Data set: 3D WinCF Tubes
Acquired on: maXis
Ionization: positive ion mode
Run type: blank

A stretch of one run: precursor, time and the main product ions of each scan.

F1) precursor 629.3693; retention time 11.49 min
strong (>30%): 629.3700
medium (5-30%): 96.9644 118.1225 226.9457 205.1059 176.0662 626.6644 249.1560 158.9665 298.9726 244.0459 486.4549 149.0822 174.0557 210.0545 287.9953 585.5237 553.3220

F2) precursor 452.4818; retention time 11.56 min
strong (>30%): 452.4792
medium (5-30%): 118.0837 216.0583 151.0085 429.0921 105.0034 381.4086 408.4531 450.4935 135.0044 184.8860 207.0381 413.2640 141.1237 223.9541 188.9346 216.9187 250.8567

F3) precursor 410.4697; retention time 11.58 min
strong (>30%): 410.4672
medium (5-30%): 244.1358 255.0833 324.3730 182.0229 140.8756 246.9048 258.2297 182.1678 228.2278 251.0892 251.2751 214.2573 242.9632 107.9652 161.0231 170.0947 214.0930

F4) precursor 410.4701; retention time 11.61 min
strong (>30%): 410.4706
medium (5-30%): 163.0553 111.1215 324.1265 311.0937 84.0795 186.2158 274.0144 301.9375 176.0657 121.9886 353.0866 247.1270 278.1895 367.2633 203.9405 408.4569 353.2846

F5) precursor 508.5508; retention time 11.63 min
strong (>30%): 508.5494
medium (5-30%): 256.2683 162.0444 506.5361 470.3969 227.1788 266.0514 209.1173 104.0058 419.1003 234.8985 240.1588 160.1446 398.3092 184.8895 214.2567 286.3220 505.3352

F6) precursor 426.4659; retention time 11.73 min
strong (>30%): 424.4862 426.4627
medium (5-30%): 254.2911 198.2272 184.8937 167.0472 423.7563 147.0146 195.9667 213.1117 162.0444 221.1021 424.2312 236.1065 298.0269 158.9594 253.9330 256.1234

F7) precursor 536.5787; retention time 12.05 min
strong (>30%): 282.2803 299.3090
medium (5-30%): 284.2966 520.5818 162.0523 492.5473 534.5704 158.9723 286.1678 194.0213 295.1758 437.4893 301.3070 254.2948 296.9030 300.2968 369.1263 499.2624

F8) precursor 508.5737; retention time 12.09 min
strong (>30%): 508.5740
medium (5-30%): 176.0635 216.9320 99.0442 469.3739 195.9740 506.5709 177.0975 162.9972 492.5426 202.0027 101.0704 443.1588 362.7541 506.5083 233.0303 313.2245 215.7741

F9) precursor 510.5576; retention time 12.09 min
strong (>30%): 508.5714 510.5535 508.5433
medium (5-30%): 150.9297 284.2979 426.1943 127.9319 282.2831 133.0615 442.6902 50.9091 158.9585 265.9202 343.9085 493.5247 175.0427 176.0641 304.3349

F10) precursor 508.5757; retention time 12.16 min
strong (>30%): 508.5805 492.5504 256.2655
medium (5-30%): 254.2833 282.2778 451.7865 282.3123 148.0097 244.0130 506.2527 116.1009 281.2926 338.3745 366.1229 471.3366 296.3347 344.2246 157.0258

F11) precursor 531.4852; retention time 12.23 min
strong (>30%): 531.4844
medium (5-30%): 529.5486 301.0471 226.9508 90.9801 449.3503 175.0592 214.0527 327.2477 529.1445 308.3651 342.0839 183.0224 162.0495 176.0616 191.0252 275.0883 233.0373

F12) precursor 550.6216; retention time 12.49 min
strong (>30%): 550.6249
medium (5-30%): 299.2940 191.0379 212.2377 168.8390 211.1964 227.1352 162.0407 271.3149 190.0144 268.3000 282.3092 367.8560 216.9346 548.5900 313.1185 313.3103 415.0741

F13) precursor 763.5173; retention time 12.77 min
strong (>30%): 184.0738
medium (5-30%): 101.0725 124.0833 164.0035 478.3304 510.9579 627.5284 85.9361 723.4675 760.5954 295.8923 102.0765 216.9143 325.0040 508.5438 185.0771 760.4906 288.9376

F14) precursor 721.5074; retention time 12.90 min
strong (>30%): 685.4366
medium (5-30%): 663.4445 552.3336 551.3313 607.3958 184.0745 703.4485 609.3976 495.2614 608.4078
weak (<5%): 233.0223 290.8637 607.6573 141.0766 378.8858 625.5311 121.0946 148.0237

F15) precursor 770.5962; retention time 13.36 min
strong (>30%): 184.0737 631.5695
medium (5-30%): 164.0118 284.0652 519.7887 186.0709 146.0637 204.0823 575.5148 506.7556 140.0675 123.1174 578.5236 86.0983 420.0355 124.9994 272.8506 512.9363
